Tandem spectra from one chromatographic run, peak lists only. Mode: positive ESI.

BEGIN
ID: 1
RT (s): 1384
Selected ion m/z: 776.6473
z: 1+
| Peak m/z | RelativeIntensity |
| :--- | :--- |
| 184.035 | 1000 |
| 184.998 | 239 |
| 186.008 | 79 |
| 635.550 | 88 |
| 732.917 | 43 |
| 733.563 | 500 |
| 758.740 | 51 |
END

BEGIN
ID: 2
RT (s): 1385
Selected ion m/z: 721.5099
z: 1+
| Peak m/z | RelativeIntensity |
| :--- | :--- |
| 184.008 | 244 |
| 633.465 | 109 |
| 661.330 | 686 |
| 663.633 | 109 |
| 665.479 | 106 |
| 685.653 | 97 |
| 686.718 | 99 |
| 702.784 | 771 |
| 703.687 | 1000 |
| 704.736 | 166 |
END

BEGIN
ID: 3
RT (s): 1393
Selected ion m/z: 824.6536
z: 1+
| Peak m/z | RelativeIntensity |
| :--- | :--- |
| 184.019 | 1000 |
| 683.635 | 725 |
| 806.748 | 102 |
END

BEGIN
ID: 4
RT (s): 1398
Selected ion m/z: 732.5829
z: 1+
| Peak m/z | RelativeIntensity |
| :--- | :--- |
| 339.302 | 152 |
| 340.328 | 234 |
| 364.321 | 149 |
| 365.287 | 191 |
| 392.350 | 587 |
| 393.336 | 931 |
| 394.338 | 444 |
| 591.586 | 1000 |
| 713.714 | 149 |
| 714.670 | 233 |
END

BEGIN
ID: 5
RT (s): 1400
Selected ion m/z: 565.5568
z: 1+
| Peak m/z | RelativeIntensity |
| :--- | :--- |
| 197.186 | 92 |
| 291.352 | 104 |
| 297.264 | 86 |
| 309.336 | 193 |
| 505.389 | 166 |
| 519.458 | 131 |
| 529.508 | 107 |
| 546.844 | 420 |
| 547.565 | 1000 |
| 548.458 | 183 |
END

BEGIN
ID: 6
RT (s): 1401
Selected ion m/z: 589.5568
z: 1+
| Peak m/z | RelativeIntensity |
| :--- | :--- |
| 95.086 | 663 |
| 97.065 | 380 |
| 97.101 | 464 |
| 109.102 | 579 |
| 121.102 | 501 |
| 135.117 | 453 |
| 262.254 | 347 |
| 279.269 | 1000 |
| 307.301 | 535 |
| 589.550 | 788 |
END

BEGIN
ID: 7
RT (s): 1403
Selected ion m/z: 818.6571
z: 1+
| Peak m/z | RelativeIntensity |
| :--- | :--- |
| 184.036 | 1000 |
| 185.037 | 247 |
| 186.019 | 110 |
| 355.003 | 91 |
| 800.779 | 75 |
END

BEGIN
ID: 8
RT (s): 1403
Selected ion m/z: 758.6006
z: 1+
| Peak m/z | RelativeIntensity |
| :--- | :--- |
| 364.267 | 742 |
| 365.284 | 974 |
| 366.280 | 506 |
| 391.367 | 218 |
| 393.368 | 259 |
| 394.351 | 508 |
| 395.351 | 380 |
| 617.607 | 1000 |
| 739.712 | 195 |
| 740.646 | 642 |
END

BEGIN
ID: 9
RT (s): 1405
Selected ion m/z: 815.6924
| Peak m/z | RelativeIntensity |
| :--- | :--- |
| 184.023 | 1000 |
| 185.046 | 229 |
| 186.105 | 66 |
| 797.771 | 282 |
END

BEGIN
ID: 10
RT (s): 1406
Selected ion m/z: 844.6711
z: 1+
| Peak m/z | RelativeIntensity |
| :--- | :--- |
| 184.024 | 1000 |
| 185.019 | 205 |
| 186.074 | 80 |
| 460.386 | 53 |
| 825.875 | 97 |
| 826.902 | 171 |
END

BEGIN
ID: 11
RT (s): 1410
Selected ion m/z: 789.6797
| Peak m/z | RelativeIntensity |
| :--- | :--- |
| 184.030 | 1000 |
| 185.029 | 253 |
| 186.040 | 76 |
| 771.692 | 205 |
END

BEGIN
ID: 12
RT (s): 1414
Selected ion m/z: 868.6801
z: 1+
| Peak m/z | RelativeIntensity |
| :--- | :--- |
| 184.044 | 1000 |
| 808.773 | 49 |
| 849.910 | 152 |
| 850.836 | 285 |
END

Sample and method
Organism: Homo sapiens
Acquired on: LTQ Orbitrap Velos
Study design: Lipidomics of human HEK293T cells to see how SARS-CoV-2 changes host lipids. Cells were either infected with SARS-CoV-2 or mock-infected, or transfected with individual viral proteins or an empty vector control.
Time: 24 h
Strain: HEK293T-ACE2
Treatment: SARS-CoV-2 infection (USA-WA1/2020)
Material: cells
Study: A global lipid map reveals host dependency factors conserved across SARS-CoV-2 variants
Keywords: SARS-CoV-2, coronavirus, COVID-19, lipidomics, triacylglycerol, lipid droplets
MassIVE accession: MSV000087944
